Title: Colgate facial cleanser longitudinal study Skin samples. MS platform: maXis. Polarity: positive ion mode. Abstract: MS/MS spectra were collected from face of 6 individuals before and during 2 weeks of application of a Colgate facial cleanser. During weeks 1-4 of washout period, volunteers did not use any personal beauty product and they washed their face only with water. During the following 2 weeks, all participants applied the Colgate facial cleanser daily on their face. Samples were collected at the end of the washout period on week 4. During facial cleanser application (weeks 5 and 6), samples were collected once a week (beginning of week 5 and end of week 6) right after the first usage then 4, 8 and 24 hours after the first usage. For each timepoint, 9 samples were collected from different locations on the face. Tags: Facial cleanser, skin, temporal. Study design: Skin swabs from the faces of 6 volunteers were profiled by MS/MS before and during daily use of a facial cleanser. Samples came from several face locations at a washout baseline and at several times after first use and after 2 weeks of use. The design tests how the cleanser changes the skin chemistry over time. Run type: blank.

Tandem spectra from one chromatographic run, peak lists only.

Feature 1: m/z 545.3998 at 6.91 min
> 107.0853 65
> 157.1824 37
> 187.1532 43
> 207.1827 36
> 233.1503 36
> 261.1395 36
> 269.2115 37
> 316.2543 39
> 337.1054 37
> 339.2864 46
> 363.2450 43
> 385.2471 65
> 439.3184 43
> 445.2592 35
> 465.3367 82
> 483.3422 70
> 509.3813 51
> 525.3491 58
> 525.3726 41
> 543.3249 94
> 543.3558 86
> 545.4027 999

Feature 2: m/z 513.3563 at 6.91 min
> 91.0534 85
> 95.0485 87
> 95.0880 86
> 159.1202 104
> 163.1055 170
> 169.0847 85
> 175.1170 87
> 175.1417 92
> 177.1665 159
> 195.1308 87
> 201.1240 103
> 223.1759 91
> 225.1669 104
> 228.1918 100
> 263.1596 88
> 399.2871 91
> 435.3238 141
> 455.3163 112
> 472.3007 81
> 511.3296 88
> 511.3673 181
> 513.3508 999

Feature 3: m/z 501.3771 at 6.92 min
> 121.0998 30
> 125.0974 33
> 126.0993 29
> 146.1066 35
> 173.1263 29
> 174.0940 26
> 187.0947 28
> 189.0869 29
> 211.1388 45
> 233.1122 42
> 245.1349 40
> 246.1453 30
> 248.1075 27
> 269.1890 34
> 319.2921 32
> 337.2636 27
> 385.2497 26
> 465.3879 30
> 498.3602 34
> 499.3035 38
> 499.3676 192
> 501.3772 999

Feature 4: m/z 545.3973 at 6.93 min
> 81.0714 43
> 99.0794 42
> 111.0760 59
> 119.0843 44
> 151.1116 54
> 157.1042 48
> 161.1357 52
> 173.1306 54
> 199.1502 63
> 202.1708 51
> 227.1293 50
> 245.1431 68
> 424.3090 48
> 425.3112 45
> 465.3333 172
> 483.3432 134
> 484.3477 66
> 510.3726 43
> 542.3763 61
> 543.3381 54
> 543.3666 80
> 545.4023 999

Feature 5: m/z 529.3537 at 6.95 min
> 109.0677 150
> 135.1152 176
> 167.1077 132
> 185.1383 92
> 189.1271 93
> 192.1831 132
> 199.1517 112
> 227.1234 139
> 241.1628 93
> 249.1134 97
> 253.1645 111
> 413.2589 93
> 431.2325 99
> 452.3230 163
> 453.3675 89
> 467.3416 90
> 493.3421 108
> 511.3634 99
> 526.3703 110
> 527.3276 246
> 527.3679 172
> 529.3477 999

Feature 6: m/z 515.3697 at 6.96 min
> 97.0650 73
> 105.0688 106
> 121.1071 69
> 159.1227 95
> 185.1347 134
> 191.1798 90
> 192.0975 79
> 193.1239 159
> 195.1069 67
> 203.0989 68
> 233.1494 82
> 236.9555 162
> 261.2235 76
> 285.2699 72
> 301.1011 72
> 364.2593 92
> 397.2519 76
> 455.3665 90
> 477.3787 114
> 497.3395 77
> 513.3534 924
> 515.3669 999

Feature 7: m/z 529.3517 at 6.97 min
> 187.1151 64
> 191.1759 131
> 203.1764 91
> 209.1245 92
> 251.1647 65
> 283.1483 79
> 295.2219 80
> 300.2067 73
> 302.1849 61
> 355.1985 64
> 387.2401 114
> 411.3503 64
> 431.2765 93
> 451.3184 80
> 455.3207 78
> 471.3264 61
> 509.4022 87
> 511.3561 65
> 511.5143 63
> 512.3628 80
> 527.3583 153
> 529.3473 999

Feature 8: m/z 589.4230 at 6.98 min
> 115.0826 57
> 138.0598 62
> 139.1076 59
> 151.0350 62
> 170.1071 57
> 189.1660 62
> 227.1224 113
> 255.2154 58
> 261.1796 84
> 267.1242 65
> 268.0064 57
> 275.2000 60
> 303.1839 61
> 393.2123 57
> 399.2119 59
> 476.2663 64
> 527.3840 62
> 553.3029 61
> 553.4189 64
> 586.3832 57
> 587.3882 406
> 589.4269 999

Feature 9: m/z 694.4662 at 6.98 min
> 83.0493 66
> 119.0919 65
> 163.1115 84
> 165.0914 93
> 184.0721 999
> 185.0806 74
> 191.1101 65
> 193.0898 83
> 195.0998 75
> 245.1528 85
> 251.1625 82
> 293.2035 87
> 394.2698 91
> 399.3660 62
> 417.3168 80
> 507.3328 62
> 677.4474 75
> 691.4036 144
> 691.4581 146
> 692.3953 81
> 692.4493 168
> 692.5064 119

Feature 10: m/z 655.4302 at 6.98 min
> 113.0919 209
> 121.1002 220
> 213.1646 227
> 217.1180 252
> 227.1322 235
> 227.2077 252
> 235.1755 225
> 245.1494 275
> 267.2064 227
> 273.1533 275
> 279.2318 255
> 337.1020 338
> 405.3110 212
> 435.3235 272
> 451.3126 358
> 453.3374 353
> 465.3123 217
> 467.3109 999
> 469.3232 575
> 471.3443 414
> 652.4216 356
> 653.4371 679

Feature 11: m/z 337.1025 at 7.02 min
> 99.0433 63
> 123.1188 96
> 161.1327 71
> 165.0902 79
> 167.1049 66
> 193.1253 114
> 277.1666 24
> 277.1998 68
> 277.8311 22
> 278.0843 20
> 291.2036 64
> 295.2333 60
> 318.2489 66
> 319.2379 63
> 335.1747 82
> 335.2098 192
> 335.2478 150
> 337.1015 999

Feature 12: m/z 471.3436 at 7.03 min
> 98.0965 154
> 111.0808 117
> 119.0800 97
> 123.1166 198
> 139.1099 98
> 181.0859 104
> 181.1935 108
> 185.1307 112
> 201.1469 117
> 205.1273 104
> 229.1954 100
> 256.1925 104
> 311.3106 101
> 325.2760 115
> 393.3090 100
> 418.2990 98
> 451.3401 130
> 453.3423 188
> 454.3393 100
> 469.3301 242
> 469.3951 118
> 471.3404 999

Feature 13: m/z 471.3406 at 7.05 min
> 107.0840 152
> 109.0636 125
> 121.1000 207
> 147.0779 137
> 153.0876 139
> 189.0871 119
> 189.1062 122
> 198.1429 159
> 211.1684 176
> 217.1983 117
> 241.1336 122
> 241.1925 119
> 245.1496 171
> 247.1571 119
> 255.1386 122
> 317.2122 132
> 339.3389 129
> 441.3257 152
> 453.3164 185
> 455.3430 124
> 469.3220 444
> 471.3397 999

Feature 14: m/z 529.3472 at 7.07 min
> 95.0465 155
> 133.1031 162
> 145.1064 162
> 165.0923 148
> 189.1648 116
> 219.1449 118
> 222.1181 142
> 233.1178 158
> 249.1553 151
> 251.1617 120
> 263.1659 141
> 273.1816 162
> 279.1566 200
> 329.2165 178
> 375.1806 134
> 387.2534 123
> 491.3602 157
> 495.3975 223
> 513.3459 144
> 527.3250 340
> 527.3868 343
> 529.3536 999

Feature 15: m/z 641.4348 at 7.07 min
> 137.1299 219
> 173.1343 214
> 241.1583 237
> 271.1592 179
> 293.1973 173
> 295.2098 149
> 335.2385 149
> 409.3152 173
> 433.3050 166
> 433.3382 159
> 435.3252 209
> 436.3270 195
> 437.3480 159
> 453.3429 308
> 454.3481 180
> 597.4172 146
> 623.4326 460
> 625.4433 198
> 638.4056 182
> 639.4208 159
> 639.4669 186
> 641.4378 999

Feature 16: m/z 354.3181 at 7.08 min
> 97.0617 162
> 109.0652 217
> 125.1130 144
> 131.0876 174
> 177.1268 183
> 204.0086 107
> 217.1920 140
> 223.0908 116
> 230.1419 177
> 263.2462 162
> 267.1806 150
> 271.2661 98
> 295.2207 171
> 299.1606 266
> 311.2863 189
> 331.3036 999
> 334.3207 186
> 335.1989 95
> 335.2674 134
> 352.2110 107
> 352.2575 134
> 354.3196 428

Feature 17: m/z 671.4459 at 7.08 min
> 107.0831 271
> 133.0884 250
> 163.1240 314
> 175.1187 280
> 181.1226 539
> 189.1135 472
> 193.1225 262
> 199.1379 265
> 213.0146 253
> 227.1350 362
> 257.1478 280
> 349.2253 268
> 369.2455 338
> 397.2295 338
> 481.3285 259
> 509.3467 295
> 634.4711 256
> 655.4103 289
> 655.4578 311
> 657.4423 439
> 669.4344 999
> 671.4460 792

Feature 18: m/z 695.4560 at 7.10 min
> 171.0978 299
> 227.1277 999
> 228.1277 219
> 245.1390 329
> 291.2010 223
> 323.1080 204
> 371.2250 299
> 397.2156 290
> 398.2238 625
> 415.2245 615
> 415.2527 271
> 416.2379 262
> 435.3293 253
> 453.3331 200
> 505.3555 183
> 507.3639 812
> 661.4568 200
> 677.4698 286
> 691.4915 234
> 693.3942 230
> 693.4599 982
> 695.4534 868

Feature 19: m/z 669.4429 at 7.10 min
> 125.0952 236
> 155.1416 233
> 185.1266 281
> 189.1130 414
> 227.1212 420
> 265.1640 449
> 281.2283 261
> 359.2096 258
> 407.1278 278
> 415.2265 360
> 445.2634 241
> 479.3777 233
> 483.3413 267
> 502.3507 267
> 507.3658 468
> 651.4449 270
> 653.4323 292
> 666.4334 446
> 666.4788 258
> 667.4224 999
> 667.4630 698
> 669.4362 976

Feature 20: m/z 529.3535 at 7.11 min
> 133.1017 136
> 151.1114 115
> 171.1002 110
> 177.1674 107
> 193.1577 125
> 209.1176 228
> 213.1206 180
> 233.1154 312
> 237.1035 126
> 245.1196 113
> 263.0478 107
> 263.1607 136
> 275.2394 125
> 315.1948 139
> 319.2236 270
> 325.3162 118
> 329.2120 110
> 511.3402 112
> 512.3782 117
> 527.3378 266
> 527.3654 245
> 529.3470 999

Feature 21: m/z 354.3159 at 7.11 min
> 99.0780 177
> 117.0685 167
> 131.0928 134
> 141.1599 132
> 175.1456 181
> 182.1689 196
> 188.1519 125
> 207.0033 115
> 207.0691 155
> 215.1261 127
> 221.1143 151
> 227.1271 118
> 230.1463 113
> 246.2387 193
> 263.0837 120
> 293.2652 132
> 313.2892 346
> 314.2900 132
> 331.3007 999
> 335.3033 130
> 352.2198 207
> 352.2754 151

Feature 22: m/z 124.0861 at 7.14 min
> 107.0573 85
> 124.0844 999

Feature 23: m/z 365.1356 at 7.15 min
> 81.0736 135
> 95.0853 87
> 100.0815 110
> 107.0829 93
> 161.1280 54
> 163.1147 90
> 167.0654 66
> 168.1076 66
> 181.0835 73
> 194.0879 71
> 212.1372 71
> 217.1866 82
> 251.1792 88
> 259.1181 90
> 261.0915 45
> 282.2259 71
> 297.0916 47
> 304.2395 40
> 306.0460 48
> 363.1370 75
> 363.2394 65
> 365.1395 999

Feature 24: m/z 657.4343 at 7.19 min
> 171.0970 210
> 227.1239 349
> 299.1971 231
> 321.2347 215
> 339.2614 217
> 369.2317 194
> 387.2447 246
> 423.3233 425
> 433.3050 277
> 435.3206 256
> 449.3083 341
> 451.3193 223
> 452.3297 221
> 459.2838 227
> 460.2820 219
> 467.3085 283
> 469.3243 514
> 497.3513 281
> 629.4374 246
> 639.4297 427
> 655.4285 716
> 657.4327 999

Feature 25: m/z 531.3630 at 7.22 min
> 165.1572 107
> 173.0926 104
> 201.1613 120
> 211.1472 114
> 221.1579 104
> 233.1174 506
> 235.1306 146
> 249.1851 110
> 259.2014 139
> 291.2124 130
> 295.2261 114
> 319.2246 142
> 329.2503 106
> 371.2803 107
> 387.2594 131
> 397.2607 109
> 405.2837 112
> 511.3748 126
> 511.4099 109
> 529.3008 138
> 529.3549 568
> 531.3659 999

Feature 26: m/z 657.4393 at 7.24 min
> 183.1203 299
> 185.1297 404
> 193.1570 466
> 195.1050 355
> 228.1836 226
> 229.1534 393
> 309.2489 269
> 397.2859 229
> 423.3338 291
> 425.3382 288
> 450.3087 248
> 451.3145 347
> 453.3353 587
> 469.3302 350
> 471.3392 401
> 497.3405 374
> 621.4243 248
> 639.4246 498
> 639.4606 544
> 640.4390 285
> 641.4436 393
> 655.4468 999

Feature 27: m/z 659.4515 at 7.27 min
> 175.1502 361
> 193.1557 588
> 227.1223 364
> 227.1748 309
> 251.1345 283
> 355.2598 358
> 369.2278 385
> 405.3180 297
> 435.3186 297
> 441.2762 402
> 453.3435 388
> 455.3242 300
> 469.3397 306
> 471.3409 786
> 472.3440 306
> 529.3150 326
> 641.4290 606
> 642.4417 411
> 643.4420 353
> 656.4608 449
> 657.4355 999
> 657.4697 673

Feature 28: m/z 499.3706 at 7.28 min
> 95.0843 32
> 111.0728 37
> 125.0943 29
> 143.1080 29
> 163.1114 45
> 177.1297 29
> 183.1049 28
> 189.1680 28
> 191.1853 40
> 193.1579 28
> 211.0937 66
> 219.1365 40
> 223.0926 45
> 239.0961 28
> 239.2351 45
> 289.1888 30
> 355.2777 46
> 439.3252 30
> 483.3581 40
> 497.3187 67
> 497.3622 267
> 499.3755 999

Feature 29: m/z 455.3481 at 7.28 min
> 97.1012 633
> 107.0851 638
> 109.0649 396
> 143.0720 556
> 161.0934 628
> 163.1467 453
> 175.1480 664
> 181.0813 643
> 183.1049 448
> 183.1412 535
> 187.1460 715
> 191.1795 819
> 205.1974 623
> 217.1975 613
> 313.2669 633
> 395.2893 484
> 395.3229 515
> 397.3835 721
> 437.3330 664
> 453.2082 407
> 453.3329 999
> 453.3713 545

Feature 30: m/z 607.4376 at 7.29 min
> 164.1146 244
> 177.0888 190
> 201.1449 198
> 217.1560 198
> 225.1324 304
> 229.1534 299
> 234.2305 201
> 251.1809 195
> 291.1700 285
> 294.2611 271
> 303.2199 220
> 309.1949 220
> 313.1933 274
> 419.3223 424
> 421.3492 388
> 444.3660 271
> 507.2895 193
> 565.3469 225
> 589.4237 187
> 604.4180 271
> 605.3626 440
> 605.4096 999

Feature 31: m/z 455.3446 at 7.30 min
> 99.0448 286
> 107.0869 337
> 109.0961 358
> 125.0589 290
> 126.0958 261
> 127.0787 261
> 131.0671 293
> 173.1273 293
> 175.1508 347
> 177.1657 250
> 217.1424 275
> 221.1975 271
> 237.2253 257
> 395.3295 673
> 396.3370 304
> 418.3465 246
> 421.3466 565
> 436.3203 250
> 437.3471 376
> 439.3375 264
> 439.3925 297
> 453.3303 999

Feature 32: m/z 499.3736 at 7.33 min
> 95.0484 32
> 95.0895 16
> 123.0824 23
> 177.1256 17
> 187.1436 16
> 221.1853 20
> 223.1457 20
> 229.1981 33
> 245.1367 37
> 290.2063 17
> 327.2301 20
> 335.2154 16
> 362.1596 27
> 377.3197 17
> 437.3391 18
> 438.3451 27
> 444.3806 17
> 463.2782 21
> 481.3483 26
> 497.2702 48
> 497.3590 178
> 499.3765 999

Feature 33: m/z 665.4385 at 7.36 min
> 101.0763 58
> 125.0632 52
> 159.1185 80
> 167.1059 49
> 184.1047 67
> 189.1070 56
> 207.0735 54
> 283.1555 82
> 293.2155 49
> 315.2394 58
> 365.2298 49
> 367.2468 48
> 369.2236 108
> 379.2056 48
> 407.2374 52
> 535.3406 52
> 647.4517 56
> 649.4592 51
> 662.4769 61
> 663.4243 267
> 663.4698 186
> 665.4351 999

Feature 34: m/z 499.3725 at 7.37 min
> 107.0857 64
> 111.1184 108
> 115.0779 81
> 127.1097 99
> 163.1465 65
> 174.1253 78
> 193.1248 67
> 195.1468 71
> 202.1759 67
> 245.1437 66
> 247.1812 85
> 265.2742 86
> 291.2598 68
> 325.1924 76
> 377.3056 67
> 385.3188 78
> 425.3115 69
> 437.3365 106
> 496.3595 91
> 497.2776 267
> 497.3563 999
> 499.3727 948

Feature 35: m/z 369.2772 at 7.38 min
> 85.0376 128
> 95.0493 100
> 99.0454 170
> 109.1002 156
> 139.0755 139
> 157.1040 102
> 179.1407 100
> 181.0822 104
> 182.1514 117
> 239.1625 98
> 251.1642 124
> 253.1101 85
> 270.2107 93
> 282.1306 89
> 310.1291 106
> 311.2897 141
> 326.3077 126
> 327.2231 241
> 333.2058 91
> 351.2952 91
> 367.2987 172
> 369.2800 999

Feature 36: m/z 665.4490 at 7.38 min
> 102.0655 61
> 163.1132 78
> 165.1243 52
> 175.1095 66
> 176.1568 51
> 179.1403 86
> 213.1834 53
> 229.1594 54
> 261.2211 52
> 293.1712 54
> 295.1655 54
> 405.3148 92
> 433.3327 59
> 435.3942 52
> 439.3219 56
> 493.3644 76
> 523.3644 62
> 646.4474 58
> 649.4290 63
> 662.4953 69
> 663.4265 300
> 665.4391 999

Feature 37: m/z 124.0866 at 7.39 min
> 97.0962 111
> 124.0864 999

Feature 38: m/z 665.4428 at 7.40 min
> 101.0571 68
> 159.1201 62
> 169.1212 70
> 177.1184 64
> 189.1112 120
> 221.1522 60
> 227.1292 150
> 280.2373 60
> 304.1902 65
> 317.1547 63
> 337.1961 63
> 351.2502 71
> 387.2390 89
> 388.2404 97
> 411.3406 71
> 470.3421 67
> 479.3393 74
> 493.3297 73
> 647.4472 149
> 662.4258 67
> 663.4346 382
> 665.4437 999

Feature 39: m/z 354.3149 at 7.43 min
> 83.0844 158
> 119.0814 122
> 155.0998 112
> 165.1315 128
> 181.1965 104
> 210.1911 142
> 225.0483 102
> 240.2769 142
> 242.2762 85
> 253.2222 126
> 271.0178 85
> 276.2324 87
> 293.1306 110
> 293.2954 97
> 307.2647 142
> 314.3007 108
> 331.3008 999
> 332.2973 102
> 349.3061 95
> 352.2220 104
> 352.3473 134
> 354.3139 957

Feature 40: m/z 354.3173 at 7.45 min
> 85.1028 205
> 95.0454 185
> 96.0137 195
> 117.0728 275
> 141.0179 271
> 147.0779 150
> 180.1065 174
> 207.1454 129
> 215.1065 209
> 219.1793 167
> 239.1663 209
> 242.2854 223
> 243.1649 139
> 307.2814 209
> 321.2804 181
> 331.2993 877
> 332.3026 191
> 333.2922 136
> 339.2806 191
> 352.1826 129
> 352.2804 143
> 354.3134 999

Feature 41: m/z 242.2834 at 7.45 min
> 125.0592 110
> 143.1066 85
> 152.0763 79
> 179.1030 47
> 181.0951 90
> 225.1689 65
> 242.2813 999

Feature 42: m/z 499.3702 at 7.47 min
> 95.0809 85
> 97.1025 106
> 113.0643 79
> 119.0832 90
> 148.1217 110
> 152.1055 85
> 170.1248 94
> 216.1807 99
> 225.1207 119
> 227.1286 135
> 241.1091 99
> 241.1790 91
> 245.1330 145
> 249.1467 101
> 397.3539 78
> 465.3461 106
> 480.3803 94
> 482.3819 127
> 483.3852 143
> 497.2651 190
> 497.3575 183
> 499.3736 999

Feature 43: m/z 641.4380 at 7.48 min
> 149.0940 193
> 159.1160 169
> 175.1145 220
> 184.0733 173
> 203.1060 287
> 225.1272 214
> 227.1248 353
> 235.1373 178
> 243.1713 225
> 281.2399 261
> 283.1494 171
> 419.3224 244
> 431.2435 193
> 433.2469 195
> 435.3161 622
> 437.3351 409
> 453.3276 357
> 622.4359 244
> 623.4335 289
> 624.4410 263
> 639.4514 477
> 641.4426 999

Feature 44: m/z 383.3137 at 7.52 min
> 93.0704 329
> 97.0622 236
> 109.0608 294
> 125.0565 283
> 127.0708 372
> 135.0779 287
> 157.0982 201
> 196.0847 194
> 215.1738 275
> 217.0307 287
> 223.1719 248
> 239.2362 999
> 249.1832 209
> 263.1780 279
> 311.1467 267
> 324.3311 194
> 340.2753 217
> 346.2362 260
> 365.3080 469
> 367.2664 232
> 381.2589 329
> 383.3080 732

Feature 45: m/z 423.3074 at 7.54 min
> 97.0660 271
> 99.0459 241
> 109.0662 193
> 111.0789 174
> 121.1026 199
> 125.1349 168
> 139.0730 213
> 145.0984 179
> 175.1392 162
> 195.1116 179
> 203.1456 210
> 209.1509 199
> 243.1747 199
> 275.2697 190
> 294.2178 193
> 295.1450 204
> 335.2172 238
> 367.3019 196
> 395.3026 174
> 421.2589 224
> 421.3384 210
> 423.3041 999

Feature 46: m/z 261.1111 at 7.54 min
> 108.0895 221
> 121.1024 166
> 151.1379 124
> 171.0666 214
> 220.1583 150
> 243.2078 53
> 259.1632 140
> 261.1103 999

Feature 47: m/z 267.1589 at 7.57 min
> 95.0840 188
> 97.0588 62
> 149.1339 91
> 150.0970 105
> 163.1449 114
> 177.1664 50
> 193.1217 132
> 237.1203 89
> 249.1432 182
> 251.2363 99
> 265.1322 95
> 267.1553 999

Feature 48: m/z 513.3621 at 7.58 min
> 95.0839 447
> 99.0483 116
> 111.0476 145
> 143.1035 123
> 147.1146 127
> 149.0905 151
> 175.1038 123
> 181.0894 140
> 191.1736 117
> 193.1254 119
> 197.1298 201
> 211.1374 246
> 212.1339 194
> 217.0855 125
> 220.0854 164
> 237.2199 119
> 283.2720 212
> 321.2444 162
> 476.3817 142
> 481.3403 121
> 511.3450 358
> 513.3553 999

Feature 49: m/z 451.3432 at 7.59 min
> 85.0628 441
> 108.0871 326
> 135.0791 304
> 135.1152 331
> 147.1183 337
> 153.0883 353
> 159.1168 999
> 161.0927 381
> 164.1619 596
> 169.0972 298
> 189.1651 397
> 259.1656 331
> 265.1907 414
> 271.2165 309
> 293.2418 342
> 307.2594 579
> 317.2350 337
> 325.2656 309
> 344.2390 370
> 352.2570 304
> 433.2567 497
> 449.3316 497

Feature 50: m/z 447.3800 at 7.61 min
> 98.1042 283
> 113.0583 350
> 123.1120 241
> 147.1128 279
> 161.0541 264
> 167.0978 298
> 173.0963 449
> 174.1416 275
> 189.0869 241
> 197.1423 241
> 235.1692 275
> 247.2429 373
> 267.2142 283
> 294.2334 309
> 301.2887 275
> 411.3529 373
> 427.3552 641
> 428.3635 358
> 429.3769 942
> 445.2963 426
> 445.3734 999
> 447.3812 385

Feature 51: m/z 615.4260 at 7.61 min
> 141.0922 196
> 163.1074 123
> 175.1147 112
> 193.1222 156
> 201.1648 155
> 223.1357 111
> 228.1402 132
> 269.1376 126
> 311.1982 107
> 317.1711 807
> 318.1772 342
> 319.1859 565
> 335.1801 108
> 427.3084 126
> 427.3564 132
> 453.3413 152
> 454.3423 106
> 455.3480 275
> 595.4349 106
> 612.4174 231
> 613.4106 188
> 615.4170 999

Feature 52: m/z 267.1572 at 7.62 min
> 109.1013 105
> 185.1216 69
> 190.1254 46
> 205.0850 46
> 208.1327 26
> 221.1594 92
> 223.1326 85
> 226.1684 53
> 227.2011 92
> 239.2281 89
> 249.1488 67
> 251.2373 158
> 267.1552 999

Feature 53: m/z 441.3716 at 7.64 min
> 95.0458 314
> 109.1005 284
> 135.1196 215
> 141.0878 259
> 161.1282 264
> 167.0740 224
> 173.1353 197
> 189.1625 407
> 191.1746 220
> 201.1617 250
> 219.1654 194
> 219.2125 238
> 259.2450 217
> 267.2684 289
> 323.2700 220
> 331.2619 217
> 406.3489 278
> 422.3466 204
> 423.3666 490
> 424.3711 419
> 425.3385 386
> 441.3662 999

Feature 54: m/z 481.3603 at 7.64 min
> 97.0621 66
> 97.1003 48
> 109.0670 53
> 129.0549 38
> 153.0907 34
> 159.1120 36
> 161.0998 62
> 167.0675 34
> 169.1227 38
> 178.1286 37
> 181.1192 42
> 187.1409 53
> 191.1152 37
> 207.1413 39
> 279.2664 40
> 321.3314 40
> 463.3455 38
> 465.3515 121
> 465.3812 55
> 479.3053 55
> 479.3517 120
> 481.3628 999

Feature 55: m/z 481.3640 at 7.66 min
> 85.0626 38
> 87.0429 36
> 98.0733 33
> 123.1001 32
> 127.1165 36
> 157.0809 37
> 163.1076 54
> 171.1037 33
> 177.0894 53
> 181.0524 33
> 185.1292 59
> 207.0991 41
> 225.1541 32
> 228.1296 52
> 331.2687 38
> 379.2554 46
> 423.3282 37
> 443.3562 44
> 479.2826 32
> 479.3368 50
> 479.3824 42
> 481.3612 999

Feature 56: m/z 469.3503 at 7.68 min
> 111.0433 43
> 112.0830 30
> 139.0749 57
> 153.0941 35
> 157.0831 47
> 161.1264 37
> 167.1068 64
> 175.1026 44
> 189.1381 34
> 191.1765 34
> 193.1221 36
> 205.2004 40
> 239.2389 53
> 297.1501 35
> 299.2648 30
> 313.2653 31
> 327.1970 31
> 393.2732 29
> 435.3821 34
> 467.3195 64
> 467.3406 60
> 469.3491 999

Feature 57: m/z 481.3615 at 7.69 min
> 95.0475 48
> 99.0449 57
> 161.0939 74
> 165.0906 88
> 177.0906 68
> 179.1091 42
> 191.1804 42
> 207.1000 64
> 227.1265 41
> 235.1393 49
> 251.1028 45
> 251.1230 47
> 263.2372 41
> 287.2607 39
> 395.2878 39
> 435.3275 57
> 436.3202 49
> 464.3719 82
> 465.3430 88
> 465.3788 50
> 479.3391 150
> 481.3629 999

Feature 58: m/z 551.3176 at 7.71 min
> 100.0421 169
> 105.0712 242
> 107.0864 177
> 133.0611 166
> 147.0796 164
> 180.1183 255
> 189.0978 172
> 207.1492 182
> 211.1308 182
> 212.0956 197
> 223.1410 164
> 263.1971 164
> 289.1421 166
> 371.0983 270
> 403.2943 184
> 435.3509 169
> 451.2614 197
> 470.3608 227
> 497.3956 174
> 548.4425 159
> 549.3718 724
> 551.3189 999

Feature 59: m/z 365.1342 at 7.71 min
> 87.0424 100
> 93.0703 73
> 109.0961 34
> 125.0581 56
> 147.1141 69
> 161.1286 25
> 194.0859 95
> 229.1925 94
> 269.1843 73
> 277.2435 63
> 293.1366 58
> 305.0833 86
> 323.2098 86
> 323.2454 178
> 324.2610 86
> 327.2533 59
> 329.2085 19
> 347.2256 91
> 348.3012 66
> 363.2506 80
> 365.1343 999

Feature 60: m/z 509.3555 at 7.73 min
> 123.1134 140
> 134.1068 145
> 163.0435 149
> 166.0619 170
> 173.1012 216
> 175.1521 212
> 193.1265 136
> 199.1537 145
> 202.1648 138
> 222.1581 134
> 235.1287 130
> 252.1568 145
> 299.2809 134
> 319.2258 212
> 330.2208 176
> 345.2101 207
> 445.3336 134
> 449.3594 188
> 467.3469 165
> 506.3510 218
> 507.3622 503
> 509.3518 999

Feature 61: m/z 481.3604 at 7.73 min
> 95.0509 77
> 97.1003 146
> 107.0862 102
> 111.0842 79
> 125.0930 117
> 127.0788 104
> 135.0814 80
> 151.1151 71
> 165.0879 175
> 169.1898 78
> 189.1115 80
> 191.1086 166
> 213.1584 85
> 223.1285 69
> 227.1289 111
> 239.2314 105
> 257.1951 71
> 329.2389 91
> 463.3612 96
> 479.3088 118
> 479.3553 200
> 481.3611 999

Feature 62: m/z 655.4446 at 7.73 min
> 197.0784 261
> 201.1641 311
> 213.1078 258
> 215.1838 243
> 227.1281 904
> 273.1469 258
> 276.1642 243
> 353.2334 282
> 383.2072 397
> 397.2202 525
> 415.2357 501
> 423.3159 300
> 451.3372 249
> 467.3588 726
> 468.3623 249
> 469.3614 252
> 483.3784 311
> 621.4479 323
> 636.4597 243
> 637.4296 622
> 653.4393 999
> 655.4473 688

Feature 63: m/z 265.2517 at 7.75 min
> 107.0867 141
> 109.0621 47
> 111.0836 67
> 125.0941 55
> 137.0937 46
> 137.1308 33
> 141.1283 51
> 149.1299 116
> 155.1046 45
> 157.1617 35
> 176.1060 47
> 177.0922 45
> 177.1580 26
> 229.1588 26
> 247.2437 142
> 248.2466 88
> 249.1466 51
> 251.8385 14
> 265.2496 999
